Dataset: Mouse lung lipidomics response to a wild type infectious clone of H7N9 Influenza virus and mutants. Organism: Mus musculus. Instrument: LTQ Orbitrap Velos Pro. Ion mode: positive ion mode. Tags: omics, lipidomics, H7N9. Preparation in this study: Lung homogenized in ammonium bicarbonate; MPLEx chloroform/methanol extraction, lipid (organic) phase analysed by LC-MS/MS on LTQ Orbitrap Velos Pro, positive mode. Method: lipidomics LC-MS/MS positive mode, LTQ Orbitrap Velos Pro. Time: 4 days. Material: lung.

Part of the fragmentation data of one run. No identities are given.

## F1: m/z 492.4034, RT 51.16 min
104.1068|5  106.8462|2  149.0229|13  155.9267|2  184.0730|100  226.9434|2  335.8161|2  402.9504|2  405.7046|2  463.3016|2

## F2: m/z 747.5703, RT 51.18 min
184.0104|12  185.0082|2  197.9800|2  364.2338|4  365.2135|4  383.3612|2  384.2284|2  547.4904|4  564.5415|23  688.4928|100  689.1904|4  698.1683|5  729.5364|4  730.5500|2

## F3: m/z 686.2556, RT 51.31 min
184.0336|8  237.0511|11  355.1065|21  371.2194|15  373.1287|9  428.4524|9  429.1863|19  430.2488|9  431.1254|21  562.4309|29  609.1407|100  626.4330|9  637.1443|9  668.7797|10

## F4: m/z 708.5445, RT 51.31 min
124.9997|3  184.0731|100  185.0767|25  186.0774|11

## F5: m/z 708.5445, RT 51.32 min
184.0079|100  184.9823|32  185.9698|16  690.6018|2

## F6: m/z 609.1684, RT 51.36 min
133.0364|9  163.0074|82  164.0204|20  165.0189|24  184.0920|16  237.0786|100  238.0706|38  239.0710|48  311.0830|45  312.0491|30  313.1075|55  385.1408|36  386.1622|27  387.1909|84

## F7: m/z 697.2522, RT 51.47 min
311.3323|3  336.3205|2  337.3408|3  415.3535|2  534.4127|2  551.5787|5  571.5436|14  572.5768|27  573.6147|100  574.5736|2  638.4266|7  651.7175|3  679.4485|12  680.4775|2

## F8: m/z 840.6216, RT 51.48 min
184.0331|1  654.7747|2  655.5969|100  656.5441|3  699.5776|10  780.6212|1  781.6824|1  782.6199|26  822.5936|3

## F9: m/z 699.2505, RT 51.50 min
184.0896|26  311.2521|37  362.2183|41  388.3394|45  389.3892|47  429.2846|24  504.1173|67  516.6580|29  575.6046|48  593.6440|30  640.4080|98  641.7958|36  681.4138|100  682.2489|61

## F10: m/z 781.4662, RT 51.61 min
140.8867|4  146.9816|20  179.9153|4  184.0731|100  185.0768|16  303.1726|3  434.9344|4  455.1548|4  463.0340|4  521.7939|4  576.5074|10  598.4904|25  722.4771|16  736.4770|4

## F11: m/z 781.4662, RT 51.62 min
183.9519|20  185.0438|2  597.5087|6  598.5243|19  600.6331|2  636.3600|2  637.4385|1  639.8343|2  640.7093|2  720.5669|2  721.5686|32  722.5068|100  762.8452|2  763.6057|5

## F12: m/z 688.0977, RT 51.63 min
184.0219|32  357.1983|15  373.2904|6  431.1604|31  547.5217|19  563.7021|12  564.6193|100  565.6383|9  593.1476|12  628.6771|80  629.6811|40  669.7585|20  670.5773|19  671.6895|13

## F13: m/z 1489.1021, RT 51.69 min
706.6268|70  707.6022|65  720.6155|10  721.6315|9  755.5986|8  756.6216|10  757.6157|7  782.6410|85  783.6583|100  796.7280|14  797.6805|13  965.7479|7  966.7356|14  1430.0667|8

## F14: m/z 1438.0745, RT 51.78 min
706.5704|89  707.5506|83  720.5583|12  721.5724|15  732.5867|92  733.5890|100  734.4982|5  746.5990|12  747.5815|15  889.5717|5  915.6379|6  916.6335|12  917.7534|5  1380.1852|12

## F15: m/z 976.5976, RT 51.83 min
427.9845|24  454.2380|19  720.4012|23  748.5472|30  754.8353|23  782.7446|28  867.0642|35  889.8193|27  916.9304|35  917.7786|100  918.5978|23  923.7990|23  941.5778|24  958.6741|87

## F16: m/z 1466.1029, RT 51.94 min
707.7150|1  732.6383|59  733.6134|100  734.6062|54  735.3810|1  746.7769|8  747.6283|16  748.6031|10  759.6343|2  818.7710|1  915.6869|2  916.7380|6  917.6763|4  1407.2220|6

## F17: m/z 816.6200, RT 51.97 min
184.0539|20  562.3591|1  629.6261|4  630.6462|6  631.6111|46  632.5715|2  675.5999|100  676.6296|3  756.6985|4  757.5099|4  758.6255|42  797.9160|3  798.6329|11  816.6178|2

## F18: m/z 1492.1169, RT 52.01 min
732.6346|61  733.6318|93  734.6200|54  746.6589|8  747.6451|17  748.6500|9  758.6600|65  759.6495|100  760.6434|62  772.6370|9  773.6565|16  774.6077|10  916.7472|6  1433.2004|12

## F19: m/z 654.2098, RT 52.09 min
184.0501|100  237.1086|29  311.1591|22  341.4005|20  387.2167|20  388.2260|38  577.2454|26  590.7280|19  594.4779|29  595.3898|24  608.7160|39  609.3907|19  635.6250|42  636.5559|36

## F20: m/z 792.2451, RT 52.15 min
183.9904|7  281.0724|7  373.1857|7  429.1211|9  431.1485|13  447.1155|8  503.1476|14  504.1743|18  505.1378|33  649.6141|11  650.5855|100  651.6104|92  743.1031|73  757.1855|23

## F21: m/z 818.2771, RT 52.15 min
280.9810|38  341.1155|8  355.0182|26  371.1651|28  429.1015|50  445.1012|27  503.0685|100  519.1180|20  676.6399|26  677.5925|9  740.4706|15  741.2616|55  755.1681|27  799.7584|8

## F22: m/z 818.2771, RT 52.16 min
281.1301|27  357.1190|21  371.1352|23  373.2166|24  429.2161|19  430.1536|20  431.1721|34  503.2525|43  504.2354|38  505.1562|100  742.5094|19  743.2731|86  757.2389|53  761.6547|41

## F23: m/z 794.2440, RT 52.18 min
125.0000|2  184.0730|100  185.0767|12  186.0778|2  237.0779|1  247.2584|1  337.8415|1  357.0696|2  429.0932|1  477.4743|1  503.6751|1  564.1951|1  652.3517|1  679.1998|1

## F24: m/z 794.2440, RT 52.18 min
184.0487|18  283.0724|7  373.1155|10  431.1615|14  432.1036|9  433.0743|9  447.1300|9  505.1536|26  506.1616|18  507.1189|25  652.5818|20  653.6101|9  745.0679|100  759.1804|31

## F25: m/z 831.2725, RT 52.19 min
125.0000|3  146.9816|74  147.9849|2  184.0730|84  185.0759|4  339.2904|4  489.2426|2  543.0170|2  625.5181|15  626.5200|8  647.4990|100  648.5033|45  771.4931|11  772.4992|7

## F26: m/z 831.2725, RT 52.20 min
184.0574|4  478.5134|1  647.5709|17  648.5629|10  770.6970|5  771.5753|100  772.5580|55  773.5193|1  812.6106|4  813.7052|2

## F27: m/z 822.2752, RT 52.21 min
184.0605|48  283.1124|25  357.1387|22  431.1894|29  505.1069|52  506.2246|47  507.2226|81  605.6218|24  745.2174|100  759.2074|54  762.5013|71  763.5392|58  803.7640|30  804.6210|37

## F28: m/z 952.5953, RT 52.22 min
293.9673|17  353.1205|57  354.0823|23  440.3131|16  478.3869|15  632.5348|17  633.7714|13  758.5309|12  808.7395|13  828.9066|18  893.6298|24  920.8195|13  934.6951|100  943.8325|28

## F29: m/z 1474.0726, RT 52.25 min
710.5665|21  716.5692|40  733.5746|18  734.6552|23  742.6515|100  754.5864|41  758.6962|69  772.8067|39  794.5016|16  874.4839|17  1414.7306|45  1415.8928|15  1450.5168|15  1456.4130|17

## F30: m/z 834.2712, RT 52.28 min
184.0774|100  185.0309|9  207.0636|5  355.0630|5  389.3773|7  446.3610|9  627.6249|8  649.6163|20  650.6315|4  773.5723|7  774.6533|21  775.6754|6  815.5989|5  816.6896|13
